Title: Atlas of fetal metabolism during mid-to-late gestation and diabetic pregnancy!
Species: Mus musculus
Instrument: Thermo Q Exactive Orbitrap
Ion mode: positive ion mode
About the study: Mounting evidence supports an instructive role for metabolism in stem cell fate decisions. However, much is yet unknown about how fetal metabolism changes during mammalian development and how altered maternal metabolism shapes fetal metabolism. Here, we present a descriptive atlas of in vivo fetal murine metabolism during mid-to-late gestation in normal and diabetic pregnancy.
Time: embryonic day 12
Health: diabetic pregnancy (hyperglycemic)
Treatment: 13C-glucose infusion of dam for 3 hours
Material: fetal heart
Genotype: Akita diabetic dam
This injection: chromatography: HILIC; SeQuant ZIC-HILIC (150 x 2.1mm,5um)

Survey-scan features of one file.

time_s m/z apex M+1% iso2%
1379 214.2165 1.6e4 - -
1379 353.2660 1.4e4 - -
1379 177.1273 1.3e4 - -
1379 242.2473 1.3e4 - -
1379 541.0427 1.2e4 - -
1379 450.0103 1.2e4 - -
1379 212.1115 1.2e4 - -
1379 222.1848 1.1e4 - -
1379 275.9780 1.1e4 - -
1379 256.9832 1.0e4 - -
1379 265.1908 9.9e3 - -
1379 482.4046 9.4e3 - -
1379 280.9833 8.7e3 - -
1379 264.1955 8.6e3 - -
1379 269.1856 8.1e3 - -
1379 270.2790 8.1e3 - -
1379 208.1695 8.0e3 - -
1383 237.1959 1.5e5 16 -
1383 249.1959 1.2e5 19 -
1383 238.1799 6.3e4 15 -
1383 212.0600 4.4e4 - -
1383 236.0730 3.8e4 - -
1383 172.1695 3.5e4 - -
1383 200.1644 2.7e4 - -
1383 370.9816 1.9e4 - -
1383 234.1850 1.9e4 - -
1383 316.1878 1.8e4 - -
1383 433.3563 1.8e4 - -
1383 181.1333 1.7e4 - -
1383 212.0812 1.7e4 - -
1383 144.1382 1.6e4 - -
1383 223.1803 1.6e4 - -
1383 261.1593 1.6e4 - -
1383 162.1123 1.4e4 - -
1383 313.1899 1.3e4 - -
1383 219.0987 1.2e4 - -
1383 156.1383 1.2e4 - -
1383 230.1174 1.2e4 - -
1383 251.1756 1.2e4 - -
1383 154.1226 1.1e4 - -
1383 318.9382 1.1e4 - -
1383 193.1699 1.0e4 - -
1383 264.2068 8.9e3 - -
1383 122.0966 8.8e3 - -
1383 188.1645 8.8e3 - -
1383 232.1905 8.7e3 - -
1383 272.0326 8.2e3 - -
1383 263.2115 8.0e3 - -
1383 331.2012 7.9e3 - -
1383 91.0546 7.4e3 - -
1383 212.1644 7.3e3 - -
1383 209.1647 7.0e3 - -
1386 220.1329 5.3e4 - -
1386 169.1335 4.6e4 - -
1386 212.1766 2.8e4 - -
1386 236.2007 2.4e4 - -
1386 616.1757 2.0e4 44 -
1386 181.1698 1.9e4 - -
1386 195.1856 1.9e4 - -
1386 396.9152 1.6e4 - -
1386 245.2011 1.4e4 - -
1386 313.9827 1.2e4 - -
1386 162.0913 1.0e4 - -
1386 226.1223 9.5e3 - -
1386 150.0912 9.1e3 - -
1386 179.1177 7.8e3 - -
1386 164.1070 7.2e3 - -
1386 261.1957 7.1e3 - -
1386 237.2323 7.0e3 - -
1389 274.2736 2.4e5 15 -
1389 246.2424 2.0e5 16 -
1389 188.9576 2.0e4 - -
1389 400.8869 1.7e4 - -
1389 190.9572 1.7e4 - -
1389 226.1591 1.3e4 - -
1389 139.1229 1.1e4 - -
1389 167.1542 1.0e4 - -
1393 218.2112 8.1e4 11 -
1393 122.0602 7.7e4 - -
1393 144.0807 1.2e4 - -
1393 219.1489 1.1e4 - -
1393 195.1130 1.1e4 - -
1393 614.5707 9.8e3 - -
1393 145.9854 6.1e3 - -
1396 138.0661 1.9e4 - -
1396 184.1694 1.7e4 - -
1396 208.9344 7.4e3 - -
1396 198.0549 6.9e3 - -
1396 79.0141 6.5e3 - -
1400 171.0882 6.4e3 - -
1400 79.0404 5.4e3 - -
1400 147.0551 5.1e3 - -
1403 136.1120 8.1e3 - -
1407 212.0637 2.0e4 - -
1411 164.9704 5.8e3 - -
1414 212.0105 1.9e4 - -
1414 298.3462 6.2e3 - -
1414 151.0323 6.0e3 - -
1418 270.3148 7.3e3 - -
1421 242.2837 2.3e4 - -
1421 214.2525 1.9e4 - -
1421 181.9969 5.0e3 - -
1421 371.0285 4.5e3 - -
1421 213.1955 4.4e3 - -
1425 202.9633 5.0e3 - -
1425 117.1388 4.2e3 - -
1429 212.0909 5.3e4 - -
1429 212.1787 1.7e4 - -
1429 135.1168 4.2e3 - -
1432 392.9592 4.3e3 - -
1436 169.0017 6.8e3 - -
1439 207.0174 7.0e3 - -
1439 300.9278 5.9e3 - -
1439 244.2630 4.5e3 - -
1443 193.0018 4.1e4 - -
1443 391.9598 1.7e4 - -
1443 194.9971 1.5e4 - -
1443 194.1538 6.6e3 - -
1443 210.0281 5.5e3 - -
1443 243.1951 4.5e3 - -
1443 347.1957 4.4e3 - -
1443 361.1747 4.1e3 - -
1443 182.0091 4.0e3 - -
1446 295.9722 8.0e3 - -
1446 196.0127 7.2e3 - -
1457 212.0741 7.2e3 - -
1457 171.1203 5.4e3 - -
1457 390.9631 4.9e3 - -
1461 212.1163 9.1e3 - -
1461 242.1384 4.5e3 - -
1461 361.2114 4.1e3 - -
1468 91.0547 6.1e3 - -
1472 219.1952 4.3e3 - -
1472 306.2994 4.2e3 - -
1476 239.1285 6.2e3 - -
1476 89.0714 4.3e3 - -
1479 298.2736 4.8e3 - -
1479 324.1434 4.5e3 - -
1483 251.1271 4.7e3 - -
1483 179.1064 4.7e3 - -
1483 223.1687 4.3e3 - -
1483 168.1382 4.0e3 - -
1487 327.0771 5.3e3 - -
1487 212.1641 4.8e3 - -
1487 225.1843 4.1e3 - -
1487 241.1442 4.1e3 - -
1487 246.1696 4.0e3 - -
1490 171.1201 6.2e3 - -
1490 212.0704 5.0e3 - -
1490 211.0965 4.9e3 - -
1490 245.2104 4.9e3 - -
1490 209.1532 4.9e3 - -
1490 468.3885 4.8e3 - -
1490 380.1727 4.2e3 - -
1494 538.0117 4.8e3 - -
1494 192.1383 4.5e3 - -
1494 241.2160 4.1e3 - -
1497 344.2265 4.6e3 - -
1501 143.0701 4.0e3 - -
1505 171.1064 6.1e3 - -
1505 242.1748 4.7e3 - -
1505 260.1487 4.3e3 - -
1505 144.0808 4.3e3 - -
1505 181.9969 4.1e3 - -
1508 230.2475 6.0e4 17 -
1508 304.2992 1.8e4 26 -
1508 409.2439 7.1e3 - -
1508 171.1200 6.9e3 - -
1508 164.1362 4.7e3 - -
1508 115.0949 4.1e3 - -
1512 212.0714 6.7e3 - -
1512 212.1147 4.9e3 - -
1515 229.1265 4.4e3 - -
1519 371.3149 4.4e3 - -
1523 312.1437 5.0e3 - -
1523 361.1749 4.6e3 - -
1526 171.0876 1.0e4 - -
1526 135.1167 5.6e3 - -
1529 194.1537 7.6e3 - -
1533 202.2163 2.8e4 - -
1533 228.2682 9.0e3 - -
1536 171.1239 5.1e3 - -
1536 452.3938 4.2e3 - -
1540 212.0591 3.2e4 - -
1540 280.1539 4.7e3 - -
1544 171.1202 7.9e3 - -
1544 371.3151 5.6e3 - -
1544 371.0286 5.1e3 - -
1544 468.3888 5.1e3 - -
1544 536.1643 4.8e3 - -
1544 380.1729 4.6e3 - -
1544 327.1696 4.5e3 - -
1544 155.0813 4.5e3 - -
1544 246.1698 4.1e3 - -
1547 187.2247 5.6e3 - -
1547 137.0248 4.1e3 - -
1551 247.2262 5.3e3 - -
1551 113.0600 4.7e3 - -
1554 212.0124 1.9e4 - -
1554 171.0534 5.1e3 - -
